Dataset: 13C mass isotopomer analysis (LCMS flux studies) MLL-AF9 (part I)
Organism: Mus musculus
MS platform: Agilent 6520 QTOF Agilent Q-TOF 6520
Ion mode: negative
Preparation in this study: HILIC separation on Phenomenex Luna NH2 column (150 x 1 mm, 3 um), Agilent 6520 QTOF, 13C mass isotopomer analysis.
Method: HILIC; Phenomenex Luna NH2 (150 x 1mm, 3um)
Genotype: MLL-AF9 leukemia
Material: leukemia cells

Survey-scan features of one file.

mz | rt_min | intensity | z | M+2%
327.032 | 7.91 | 1.9e3 | - | -
466.162 | 7.91 | 1.6e3 | - | -
600.235 | 7.93 | 1.7e3 | - | -
807.534 | 7.93 | 1.4e3 | - | -
495.186 | 7.96 | 5.4e3 | - | -
327.033 | 7.96 | 1.8e3 | 1 | -
579.078 | 7.96 | 1.5e3 | - | -
734.515 | 7.96 | 1.2e3 | - | -
751.559 | 8.00 | 1.6e3 | - | -
677.537 | 8.00 | 1.4e3 | - | -
873.587 | 8.00 | 1.2e3 | - | -
417.320 | 8.01 | 1.7e3 | - | -
189.045 | 8.01 | 1.4e3 | - | -
199.169 | 8.01 | 1.3e3 | - | -
627.538 | 8.05 | 5.7e3 | 1 | -
186.110 | 8.05 | 3.4e3 | - | -
873.574 | 8.05 | 1.2e3 | - | -
391.288 | 8.06 | 1.9e3 | - | -
789.562 | 8.06 | 1.4e3 | - | -
193.052 | 8.06 | 1.3e3 | - | -
846.576 | 8.10 | 2.2e3 | - | -
536.503 | 8.11 | 4.1e3 | - | -
829.585 | 8.11 | 3.7e3 | - | -
832.584 | 8.11 | 1.4e3 | - | -
734.501 | 8.11 | 1.3e3 | - | -
868.602 | 8.13 | 1.5e3 | - | -
215.070 | 8.13 | 1.3e3 | - | -
278.115 | 8.13 | 1.2e3 | - | -
537.508 | 8.16 | 1.9e3 | - | -
853.612 | 8.18 | 1.9e3 | - | -
599.500 | 8.20 | 4.7e3 | - | -
270.974 | 8.20 | 2.7e3 | - | -
830.574 | 8.21 | 3.7e3 | 1 | -
702.541 | 8.21 | 2.2e3 | 1 | -
933.554 | 8.21 | 1.2e3 | - | -
852.610 | 8.25 | 3.4e3 | - | -
600.502 | 8.26 | 2.2e3 | - | -
983.568 | 8.26 | 1.8e3 | - | -
267.146 | 8.28 | 1.4e3 | - | -
203.101 | 8.30 | 2.5e3 | - | -
727.521 | 8.30 | 1.4e3 | - | -
582.253 | 8.30 | 1.4e3 | - | -
677.539 | 8.30 | 1.3e3 | - | -
465.151 | 8.31 | 3.0e3 | - | -
121.029 | 8.33 | 1.5e3 | - | -
256.235 | 8.33 | 1.2e3 | - | -
309.095 | 8.35 | 1.6e3 | - | -
227.064 | 8.36 | 1.3e3 | - | -
302.052 | 8.38 | 2.0e3 | - | -
650.464 | 8.38 | 1.9e3 | - | -
537.505 | 8.38 | 1.5e3 | - | -
345.092 | 8.38 | 1.4e3 | - | -
267.142 | 8.38 | 1.3e3 | - | -
582.255 | 8.41 | 2.4e3 | - | -
466.174 | 8.41 | 1.4e3 | - | -
568.268 | 8.41 | 1.3e3 | - | -
244.129 | 8.43 | 2.1e3 | - | -
546.279 | 8.43 | 2.1e3 | - | -
152.995 | 8.43 | 1.7e3 | - | -
912.592 | 8.43 | 1.5e3 | - | -
181.041 | 8.43 | 1.4e3 | - | -
720.496 | 8.43 | 1.3e3 | - | -
109.040 | 8.45 | 5.0e3 | - | -
465.161 | 8.45 | 3.9e3 | - | -
391.283 | 8.46 | 1.6e3 | - | -
495.189 | 8.46 | 1.3e3 | - | -
665.547 | 8.46 | 1.3e3 | - | -
437.265 | 8.48 | 4.1e3 | 1 | -
189.040 | 8.48 | 1.2e3 | - | -
465.154 | 8.50 | 3.5e3 | 1 | -
677.537 | 8.50 | 1.3e3 | - | -
260.979 | 8.50 | 1.2e3 | - | -
544.265 | 8.51 | 1.8e3 | - | -
598.520 | 8.51 | 1.3e3 | - | -
675.469 | 8.53 | 1.6e3 | - | -
678.456 | 8.56 | 1.8e3 | - | -
577.486 | 8.56 | 1.7e3 | - | -
190.070 | 8.56 | 1.3e3 | - | -
796.531 | 8.56 | 1.3e3 | - | -
313.112 | 8.58 | 2.9e3 | - | -
510.314 | 8.58 | 1.7e3 | - | -
302.057 | 8.58 | 1.4e3 | - | -
522.281 | 8.60 | 3.6e3 | 1 | -
212.023 | 8.60 | 1.9e3 | - | -
407.152 | 8.60 | 1.3e3 | - | -
174.087 | 8.61 | 3.8e3 | - | -
150.077 | 8.61 | 2.8e3 | - | -
840.410 | 8.61 | 2.2e3 | - | -
829.285 | 8.61 | 1.5e3 | 1 | -
677.458 | 8.63 | 2.1e3 | - | -
912.592 | 8.63 | 1.5e3 | 1 | -
889.612 | 8.63 | 1.3e3 | - | -
538.315 | 8.65 | 2.6e3 | - | -
326.034 | 8.65 | 1.3e3 | - | -
205.017 | 8.68 | 4.5e3 | - | -
997.016 | 8.70 | 2.7e3 | - | -
227.064 | 8.70 | 1.9e3 | - | -
520.266 | 8.71 | 3.7e3 | - | -
820.580 | 8.73 | 1.6e3 | - | -
366.135 | 8.73 | 1.3e3 | - | -
365.135 | 8.76 | 4.7e3 | 1 | -
521.266 | 8.76 | 1.4e3 | - | -
912.569 | 8.78 | 1.9e3 | - | -
227.200 | 8.78 | 1.4e3 | - | -
130.992 | 8.78 | 1.3e3 | - | -
677.541 | 8.80 | 1.3e3 | 1 | -
126.018 | 8.81 | 1.4e3 | - | -
445.130 | 8.85 | 1.8e3 | - | -
820.542 | 8.86 | 1.9e3 | - | -
807.562 | 8.86 | 1.9e3 | - | -
820.634 | 8.86 | 1.7e3 | - | -
466.155 | 8.86 | 1.5e3 | - | -
765.539 | 8.88 | 4.0e3 | - | -
359.120 | 8.90 | 1.3e3 | - | -
130.084 | 8.90 | 1.2e3 | - | -
292.068 | 8.91 | 1.4e3 | - | -
407.157 | 8.91 | 1.3e3 | - | -
655.340 | 8.91 | 1.2e3 | - | -
571.497 | 8.93 | 1.7e3 | - | -
199.071 | 8.93 | 1.5e3 | - | -
326.032 | 8.93 | 1.4e3 | - | -
219.104 | 8.93 | 1.3e3 | - | -
821.546 | 8.95 | 1.6e3 | - | -
465.150 | 8.96 | 3.8e3 | - | -
599.231 | 8.96 | 2.0e3 | 1 | -
172.061 | 8.96 | 1.8e3 | - | -
343.155 | 8.96 | 1.2e3 | - | -
289.057 | 8.98 | 2.0e3 | - | -
734.496 | 8.98 | 1.4e3 | - | -
230.985 | 8.98 | 1.2e3 | - | -
688.491 | 9.00 | 4.1e3 | - | -
666.594 | 9.00 | 1.8e3 | 1 | -
763.532 | 9.01 | 1.5e3 | - | -
734.506 | 9.01 | 1.2e3 | - | -
242.078 | 9.03 | 1.4e3 | - | -
344.143 | 9.03 | 1.2e3 | - | -
805.568 | 9.05 | 4.2e3 | - | -
417.319 | 9.05 | 1.3e3 | - | -
345.095 | 9.06 | 2.4e3 | - | -
781.548 | 9.15 | 3.6e3 | - | -
401.050 | 9.15 | 1.4e3 | - | -
344.146 | 9.16 | 1.6e3 | - | -
466.155 | 9.18 | 1.5e3 | - | -
838.527 | 9.20 | 3.7e3 | - | -
193.046 | 9.20 | 1.6e3 | - | -
785.516 | 9.21 | 2.5e3 | - | -
638.209 | 9.21 | 2.2e3 | - | -
134.059 | 9.21 | 1.9e3 | - | -
863.557 | 9.23 | 5.7e3 | 1 | -
70.030 | 9.23 | 2.8e3 | - | -
219.099 | 9.23 | 2.2e3 | - | -
677.459 | 9.23 | 1.3e3 | - | -
820.593 | 9.25 | 1.5e3 | - | -
271.153 | 9.25 | 1.4e3 | - | -
767.542 | 9.25 | 1.2e3 | - | -
846.635 | 9.26 | 1.3e3 | - | -
235.180 | 9.28 | 2.4e3 | - | -
289.060 | 9.28 | 1.7e3 | - | -
401.045 | 9.28 | 1.4e3 | - | -
888.567 | 9.30 | 4.9e3 | 1 | -
806.561 | 9.30 | 4.5e3 | - | -
95.025 | 9.30 | 3.2e3 | - | -
762.533 | 9.30 | 2.0e3 | - | -
784.511 | 9.31 | 5.1e3 | - | -
211.000 | 9.31 | 1.5e3 | - | -
359.121 | 9.31 | 1.3e3 | - | -
733.485 | 9.33 | 4.3e3 | - | -
193.041 | 9.33 | 1.6e3 | - | -
230.113 | 9.33 | 1.4e3 | - | -
191.001 | 9.35 | 2.2e3 | - | -
874.372 | 9.35 | 1.9e3 | - | -
230.115 | 9.35 | 1.5e3 | - | -
773.153 | 9.35 | 1.4e3 | - | -
115.028 | 9.36 | 1.2e3 | - | -
189.003 | 9.38 | 5.7e3 | - | -
178.050 | 9.38 | 3.8e3 | - | -
261.057 | 9.38 | 1.3e3 | - | -
944.515 | 9.41 | 1.2e3 | - | -
164.037 | 9.43 | 2.1e3 | - | -
773.529 | 9.43 | 1.3e3 | - | -
889.571 | 9.43 | 1.3e3 | - | -
760.506 | 9.45 | 1.9e3 | - | -
509.224 | 9.45 | 1.5e3 | - | -
811.524 | 9.48 | 2.4e3 | - | -
571.495 | 9.48 | 2.1e3 | - | -
130.046 | 9.48 | 2.0e3 | - | -
713.186 | 9.48 | 1.8e3 | - | -
465.147 | 9.50 | 3.3e3 | - | -
762.542 | 9.50 | 2.1e3 | - | -
689.495 | 9.50 | 1.9e3 | - | -
598.283 | 9.50 | 1.7e3 | - | -
864.555 | 9.50 | 1.6e3 | - | -
748.520 | 9.50 | 1.6e3 | - | -
180.988 | 9.50 | 1.2e3 | - | -
423.091 | 9.50 | 1.2e3 | - | -
185.056 | 9.51 | 1.3e3 | - | -
283.068 | 9.53 | 2.6e3 | - | -
599.240 | 9.53 | 1.7e3 | - | -
189.086 | 9.53 | 1.5e3 | - | -
868.578 | 9.53 | 1.2e3 | - | -
